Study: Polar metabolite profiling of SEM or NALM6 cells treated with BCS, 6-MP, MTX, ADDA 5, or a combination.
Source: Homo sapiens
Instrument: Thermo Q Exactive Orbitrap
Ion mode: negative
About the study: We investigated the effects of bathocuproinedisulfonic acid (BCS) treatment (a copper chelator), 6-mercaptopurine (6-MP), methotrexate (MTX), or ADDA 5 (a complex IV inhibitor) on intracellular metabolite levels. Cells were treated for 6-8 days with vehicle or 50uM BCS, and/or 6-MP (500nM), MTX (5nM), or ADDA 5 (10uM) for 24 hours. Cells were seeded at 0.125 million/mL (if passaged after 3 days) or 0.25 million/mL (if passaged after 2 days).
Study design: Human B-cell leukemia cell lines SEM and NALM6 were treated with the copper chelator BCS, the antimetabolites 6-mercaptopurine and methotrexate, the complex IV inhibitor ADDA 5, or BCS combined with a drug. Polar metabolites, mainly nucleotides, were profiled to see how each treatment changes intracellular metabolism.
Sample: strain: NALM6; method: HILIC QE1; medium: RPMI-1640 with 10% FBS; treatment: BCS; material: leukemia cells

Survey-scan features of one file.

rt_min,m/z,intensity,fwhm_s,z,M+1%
4.09,176.018,1.4e6,6,-,-
4.09,244.008,8.6e5,8,-,-
4.12,228.997,5.9e6,24,-,-
4.12,259.963,2.9e6,10,-,-
4.12,394.755,1.8e6,13,-,-
4.12,395.171,1.5e6,11,-,-
4.12,380.987,1.2e6,4,-,-
4.17,625.950,6.4e6,4,1,30
4.17,641.945,5.6e6,5,1,26
4.17,245.972,4.5e6,5,-,-
4.17,410.960,2.2e6,6,-,-
4.17,492.932,9.9e5,6,-,-
4.17,235.978,4.5e6,5,-,-
4.17,237.977,2.4e6,8,-,-
4.17,310.987,2.1e6,6,-,-
4.17,244.008,1.7e6,2,-,-
4.19,395.016,2.2e6,5,-,-
4.20,395.007,3.1e6,16,-,-
4.20,364.991,1.4e6,5,-,-
4.20,366.971,1.4e6,5,-,-
4.20,278.998,6.7e5,11,-,-
4.28,225.997,4.6e6,4,-,-
4.28,226.010,4.3e6,5,-,-
4.28,257.873,4.0e6,8,-,-
4.28,258.998,2.7e6,6,-,-
4.30,306.962,1.0e6,8,-,-
4.31,134.007,4.0e6,19,-,-
4.31,154.995,3.6e6,6,-,-
4.31,91.727,2.5e6,43,-,-
4.31,275.014,1.4e6,5,-,-
4.31,345.002,1.3e6,5,-,-
4.32,261.661,1.9e6,49,-,-
4.32,395.941,1.6e6,5,-,-
4.33,278.984,5.5e6,9,-,-
4.33,307.009,2.9e6,5,-,-
4.33,200.013,2.8e6,8,-,-
4.35,382.965,5.1e6,7,1,23
4.35,307.003,5.0e6,27,-,-
4.35,410.960,2.6e6,3,-,-
4.35,257.869,2.1e6,11,-,-
4.35,394.754,1.6e6,6,-,-
4.36,98.743,5.6e6,17,-,-
4.36,812.920,4.8e6,8,-,-
4.36,87.995,4.4e6,17,-,-
4.36,129.020,3.9e6,13,-,-
4.36,306.971,3.6e6,23,-,-
4.36,353.975,3.6e6,3,-,-
4.36,88.105,3.1e6,13,-,-
4.36,228.008,2.5e6,17,-,-
4.36,322.980,1.1e6,5,-,-
4.38,164.989,4.7e6,13,-,-
4.38,123.986,3.7e6,14,-,-
4.41,277.990,5.7e6,8,-,-
4.41,228.997,5.5e6,11,-,-
4.41,174.002,3.6e6,17,-,-
4.41,126.986,3.3e6,17,-,-
4.41,124.987,2.5e6,10,-,-
4.41,241.974,1.9e6,8,-,-
4.44,229.959,5.7e6,10,-,-
4.44,234.970,5.6e6,8,-,-
4.44,138.002,5.2e6,14,-,-
4.44,155.976,4.8e6,17,-,-
4.44,207.983,4.8e6,17,-,-
4.44,188.984,3.7e6,17,-,-
4.44,120.999,3.4e6,17,-,-
4.44,259.970,3.1e6,6,-,-
4.44,205.974,2.9e6,17,-,-
4.44,173.007,2.7e6,11,-,-
4.44,259.964,2.5e6,16,-,-
4.44,395.014,2.3e6,5,-,-
4.44,258.012,1.6e6,6,-,-
4.46,198.002,4.4e6,17,-,-
4.46,176.984,4.3e6,17,-,-
4.46,426.938,1.6e6,8,-,-
4.49,307.004,6.0e6,11,-,-
4.49,212.984,5.7e6,17,-,-
4.49,395.008,4.8e6,16,-,-
4.49,243.990,2.6e6,8,-,-
4.49,88.107,2.0e6,6,-,-
4.49,230.995,1.8e6,8,-,-
4.49,345.001,1.7e6,8,-,-
4.52,228.979,6.3e6,17,-,-
4.52,214.987,4.9e6,17,-,-
4.52,398.956,4.9e6,7,-,-
4.52,352.981,3.6e6,14,-,-
4.52,226.009,3.5e6,5,-,-
4.52,353.975,2.6e6,4,-,-
4.52,310.977,2.1e6,8,-,-
4.54,410.960,2.2e6,10,-,-
4.56,306.971,2.0e6,5,-,-
4.56,307.009,1.3e6,6,-,-
4.56,416.947,5.9e5,6,-,-
4.57,262.989,4.9e6,14,-,-
4.57,235.978,3.9e6,4,-,-
4.57,234.985,3.7e6,21,-,-
4.57,286.972,1.8e6,5,-,-
4.57,309.993,1.8e6,6,-,-
4.57,303.966,1.2e6,3,-,-
4.62,129.020,2.3e6,8,-,-
4.64,232.993,4.4e6,16,-,-
4.65,256.974,4.1e6,11,-,-
4.65,226.010,2.9e6,5,-,-
4.65,126.986,2.4e6,8,-,-
4.65,310.977,1.7e6,3,-,-
4.68,225.997,5.1e6,6,-,-
4.68,395.008,4.0e6,11,-,-
4.73,260.969,4.6e6,11,-,-
4.73,229.959,4.1e6,8,-,-
4.73,130.087,3.6e6,21,-,-
4.73,235.978,3.1e6,11,-,-
4.73,259.964,2.2e6,14,-,-
4.73,242.005,2.0e6,5,-,-
4.76,171.015,6.0e6,8,-,-
4.76,188.984,5.2e6,6,-,-
4.76,307.004,4.8e6,11,-,-
4.76,394.923,3.9e6,8,-,-
4.76,189.979,3.8e6,6,-,-
4.76,236.969,3.7e6,13,-,-
4.76,395.015,2.8e6,13,-,-
4.76,212.018,2.6e6,6,-,-
4.76,205.974,2.6e6,6,-,-
4.76,173.007,2.5e6,8,-,-
4.76,395.994,2.2e6,8,-,-
4.76,261.990,2.2e6,8,-,-
4.76,243.991,1.9e6,11,-,-
4.76,220.974,1.9e6,7,-,-
4.76,241.974,1.9e6,6,-,-
4.76,230.995,1.6e6,6,-,-
4.76,286.972,1.4e6,10,-,-
4.78,212.984,5.8e6,8,-,-
4.78,277.996,5.7e6,5,-,-
4.78,154.985,5.6e6,6,-,-
4.78,333.043,5.3e6,5,-,-
4.78,98.743,4.8e6,10,-,-
4.78,185.969,4.8e6,10,-,-
4.78,154.963,3.7e6,10,-,-
4.78,164.018,2.9e6,6,-,-
4.78,174.002,2.8e6,8,-,-
4.78,139.023,2.8e6,8,-,-
4.78,394.752,2.1e6,5,-,-
4.78,322.980,1.5e6,11,-,-
4.80,413.084,1.9e6,6,-,-
4.80,394.916,8.8e5,5,-,-
4.81,164.989,3.6e6,10,-,-
4.81,812.921,3.6e6,11,-,-
4.81,426.956,3.3e6,5,-,-
4.81,120.999,2.9e6,11,-,-
4.81,154.981,2.9e6,8,-,-
4.81,321.986,2.8e6,5,-,-
4.81,306.971,2.6e6,7,-,-
4.81,394.909,1.6e6,4,-,-
4.81,263.972,1.4e6,5,-,-
4.81,391.344,1.3e6,5,-,-
4.81,309.993,1.2e6,7,-,-
4.81,237.977,1.1e6,5,-,-
4.81,345.002,9.5e5,7,-,-
4.81,399.960,8.9e5,5,-,-
4.81,310.987,6.8e5,3,-,-
4.81,244.008,6.1e5,10,-,-
4.84,126.986,2.0e6,6,-,-
4.84,123.009,1.5e6,6,-,-
4.86,586.993,6.0e6,4,-,-
4.86,167.005,4.7e6,10,-,-
4.86,233.030,4.7e6,5,-,-
4.86,137.105,3.8e6,8,-,-
4.86,185.987,3.5e6,6,-,-
4.86,123.015,2.7e6,6,-,-
4.86,94.981,2.0e6,6,-,-
4.86,170.010,1.9e6,6,-,-
4.86,183.971,1.8e6,6,-,-
4.86,167.989,1.8e6,8,-,-
4.86,99.009,1.4e6,6,-,-
4.86,394.758,1.3e6,8,-,-
4.86,226.010,1.1e6,3,-,-
4.86,383.978,1.0e6,5,-,-
4.86,283.987,9.0e5,4,-,-
4.86,584.977,7.0e5,8,-,-
4.86,343.967,6.7e5,3,-,-
4.86,428.932,5.6e5,6,-,-
4.88,416.948,3.3e6,5,-,-
4.88,382.966,3.0e6,6,1,10
4.88,594.979,1.7e6,10,1,24
4.88,255.234,1.3e6,5,-,-
4.88,283.265,8.2e5,4,-,-
4.88,263.998,6.0e5,10,-,-
4.88,321.002,6.0e5,10,-,-
4.89,364.991,6.0e6,4,-,-
4.89,261.967,6.0e6,5,-,-
4.89,410.961,3.6e6,6,-,-
4.89,351.012,2.9e6,7,1,17
4.89,277.961,2.8e6,7,-,-
4.89,367.007,1.9e6,6,-,-
4.89,247.968,1.6e6,10,-,-
4.89,270.043,1.2e6,5,-,-
4.89,245.048,9.9e5,8,-,-
4.89,229.083,9.0e5,8,-,-
4.89,372.958,7.8e5,4,-,-
4.89,242.176,7.7e5,6,-,-
4.89,291.009,7.2e5,5,-,-
4.89,261.062,6.1e5,10,-,-
4.89,258.999,5.5e5,5,-,-
4.89,432.921,4.3e5,8,-,-
4.89,338.976,4.1e5,8,-,-
4.93,593.981,6.0e5,8,-,-
4.94,367.007,1.7e6,6,-,-
4.97,347.043,5.8e6,3,1,10
4.97,426.938,3.5e6,8,1,22
4.97,391.034,3.3e6,4,-,-
4.97,379.979,3.1e6,3,-,-
4.97,350.010,2.7e6,4,-,-
4.97,308.991,2.3e6,3,-,-
4.97,154.058,2.0e6,13,-,-
4.97,148.044,1.7e6,10,-,-
4.97,249.062,1.7e6,9,-,-
4.97,193.008,1.7e6,10,-,-
4.97,346.047,1.6e6,4,-,-
4.97,394.923,1.5e6,2,-,-
4.97,255.233,1.5e6,3,-,-
4.97,365.994,1.5e6,4,-,-
4.97,289.038,1.5e6,4,-,-
4.97,306.020,1.4e6,3,1,15
4.97,587.996,1.4e6,11,-,-
4.97,378.971,1.3e6,4,-,-
4.97,125.047,1.2e6,5,-,-
4.97,316.040,1.1e6,5,-,-
4.97,294.994,8.2e5,4,-,-
4.97,305.052,8.2e5,4,-,-
4.97,153.991,7.9e5,5,-,-
4.97,246.024,7.8e5,5,-,-
4.97,170.995,7.7e5,10,-,-
4.97,261.010,7.0e5,4,-,-
4.97,139.998,6.9e5,5,-,-
4.97,449.075,6.8e5,4,-,-
4.97,390.039,6.6e5,5,-,-
4.97,173.026,6.4e5,5,-,-
4.97,307.010,6.3e5,4,-,-
4.97,293.176,6.3e5,10,-,-
4.97,383.048,5.6e5,6,-,-
4.97,230.067,5.2e5,4,-,-
4.97,243.990,5.0e5,4,-,-
4.97,121.030,4.2e5,50,-,-
4.97,337.023,4.1e5,8,-,-
4.99,233.030,4.3e6,5,-,-
5.05,233.031,6.2e6,5,-,-
5.05,276.988,5.7e6,4,-,-
5.05,381.982,5.4e6,4,-,-
5.05,245.972,4.3e6,3,-,-
5.05,260.994,4.0e6,5,-,-
5.05,379.979,1.8e6,5,-,-
5.05,366.971,1.7e6,13,1,17
5.05,255.233,1.5e6,5,1,16
5.05,391.034,1.5e6,5,-,-
5.05,641.945,1.4e6,5,-,-
5.05,594.979,1.1e6,5,-,-
5.05,306.020,1.0e6,5,-,-
5.05,365.994,9.9e5,5,-,-
5.05,316.040,7.6e5,5,-,-
5.05,161.036,6.9e5,18,-,-
5.05,293.176,5.8e5,5,-,-
5.05,212.075,5.4e5,43,-,-
5.05,129.031,4.8e5,16,-,-
5.07,416.948,2.2e6,5,-,-
5.07,245.016,5.0e5,5,-,-
5.07,152.035,1.2e6,19,-,-
5.07,135.057,5.0e5,38,-,-
5.07,153.031,5.0e5,43,-,-
5.07,141.018,4.8e5,10,-,-
5.07,165.997,4.7e5,13,-,-
5.07,125.025,4.3e5,10,-,-
5.07,199.991,4.1e5,16,-,-
5.10,396.970,1.4e6,6,-,-
5.13,242.982,8.4e5,6,-,-
5.13,378.971,7.4e5,6,-,-
5.13,227.005,6.8e5,8,-,-
5.13,231.983,6.0e5,6,-,-
5.15,128.035,5.8e6,27,-,-
5.15,136.041,2.9e6,14,-,-
5.15,135.030,2.7e6,22,-,-
5.15,214.072,1.8e6,11,-,-
5.15,83.025,8.8e5,22,-,-
5.15,168.013,8.4e5,24,-,-
5.15,144.030,6.7e5,19,-,-
5.15,192.030,5.8e5,11,-,-
5.15,151.994,5.4e5,8,-,-
5.15,343.967,4.1e5,10,-,-
5.18,350.976,5.7e6,8,-,-
5.18,272.003,4.7e6,6,-,-
5.18,99.009,1.5e6,6,-,-
5.18,726.994,1.1e6,6,-,-
5.18,85.004,9.8e5,45,-,-
5.18,277.944,8.1e5,4,-,-
5.18,214.010,5.5e5,10,-,-
5.18,257.971,4.7e5,13,-,-
5.18,242.176,4.6e5,6,-,-
5.18,74.025,4.1e5,32,-,-
5.25,586.993,2.6e6,19,-,-
5.25,394.945,1.6e6,10,-,-
5.25,641.945,8.7e5,5,-,-
5.25,365.994,8.4e5,18,-,-
5.25,366.987,4.3e5,15,-,-
5.26,272.003,5.2e6,11,1,13
5.26,229.987,4.3e6,12,-,-
5.26,350.976,3.9e6,11,-,-
5.26,229.016,1.9e6,18,-,-
5.26,273.977,1.5e6,12,-,-
5.26,367.007,1.3e6,11,-,-
5.29,128.035,5.6e6,8,-,-
5.29,106.041,7.9e5,6,-,-
5.29,214.010,6.2e5,26,-,-
5.29,182.995,5.0e5,21,-,-
5.29,834.902,4.1e5,10,-,-
5.29,178.992,4.0e5,21,-,-
5.31,107.991,6.4e5,11,-,-
5.31,120.999,5.6e5,11,-,-
5.31,198.015,4.9e5,19,-,-
5.31,123.015,4.6e5,8,-,-
5.31,139.051,4.5e5,18,-,-
5.31,794.937,4.1e5,10,-,-
5.33,230.009,5.3e5,30,-,-
5.33,593.979,5.2e5,5,-,-
5.33,242.176,4.5e5,10,-,-
5.34,349.014,8.1e5,14,-,-
5.34,169.008,5.5e5,27,-,-
5.34,134.047,4.7e5,29,-,-
5.34,129.039,4.7e5,43,-,-
5.34,113.025,4.1e5,27,-,-
5.37,397.964,4.6e6,12,-,-
5.37,245.972,4.4e6,3,1,7
5.37,276.988,3.6e6,13,-,-
5.37,350.009,2.2e6,10,-,-
5.37,170.010,1.5e6,27,-,-
5.37,255.233,1.3e6,28,-,-
5.37,229.977,1.3e6,3,-,-
5.37,185.987,1.2e6,26,-,-
5.37,410.960,1.1e6,5,-,-
5.37,261.010,9.6e5,10,-,-
5.37,306.020,9.4e5,20,-,-
5.37,319.004,8.8e5,21,-,-
5.37,109.041,8.2e5,46,-,-
5.37,261.967,8.2e5,3,-,-
5.37,378.971,7.4e5,6,-,-
5.37,187.042,7.3e5,10,-,-
5.37,291.009,6.9e5,12,-,-
5.37,98.743,6.9e5,21,-,-
5.37,198.004,6.6e5,26,-,-
5.37,780.948,6.5e5,26,-,-
5.37,140.035,6.0e5,27,-,-
5.37,307.004,5.5e5,8,-,-
5.37,377.055,5.1e5,6,-,-
5.37,227.005,4.7e5,8,-,-
5.37,277.961,4.6e5,5,-,-
5.37,114.020,4.3e5,32,-,-
5.37,349.059,4.3e5,5,-,-
5.39,123.999,2.7e6,13,-,-
5.39,155.993,2.6e6,26,-,-
5.39,106.996,2.3e6,11,-,-
5.39,167.994,9.6e5,24,-,-
5.39,141.020,5.6e5,27,-,-
5.42,245.972,3.3e6,3,-,-
5.42,289.038,2.4e6,6,-,-
5.42,246.023,8.8e5,6,1,11
5.42,288.041,5.6e5,6,-,-
5.42,261.967,5.3e5,4,-,-
5.50,90.028,4.8e5,26,-,-
5.53,216.015,1.5e6,18,-,-
5.53,148.033,5.6e5,11,-,-
5.53,217.035,5.4e5,27,-,-
5.53,254.016,4.0e5,12,-,-
5.55,276.988,3.7e6,3,1,9
5.55,245.972,3.6e6,4,1,8
5.55,217.021,2.9e6,13,-,-
5.55,316.040,1.9e6,5,1,14
5.55,246.023,1.4e6,3,1,9
5.55,261.010,1.1e6,14,1,19
5.55,208.986,9.2e5,18,-,-
5.55,261.967,7.1e5,6,-,-
5.55,111.958,6.4e5,14,-,-
5.55,201.982,5.5e5,22,-,-
5.55,284.846,5.4e5,13,-,-
5.55,277.944,5.1e5,5,-,-
5.58,174.017,3.6e6,6,-,-
5.64,320.063,4.7e5,6,-,-
5.64,599.020,4.1e5,6,-,-
5.66,154.015,5.3e6,14,-,-
5.66,537.010,5.0e6,11,1,24
5.66,726.995,5.0e6,16,1,32
5.66,154.999,4.3e6,11,-,-
5.66,116.072,4.3e6,8,-,-
5.66,102.020,3.8e6,14,-,-
5.66,383.048,3.4e6,8,1,13
5.66,87.009,3.3e6,16,-,-
5.66,245.972,3.1e6,4,-,-
5.66,390.038,3.1e6,14,-,-
5.66,165.041,3.1e6,14,-,-
5.66,101.025,2.9e6,26,-,-
5.66,122.086,2.7e6,8,-,-
5.66,426.938,2.7e6,16,1,16
5.66,409.044,2.7e6,11,1,14
5.66,226.997,2.6e6,14,-,-
5.66,83.014,2.6e6,16,-,-
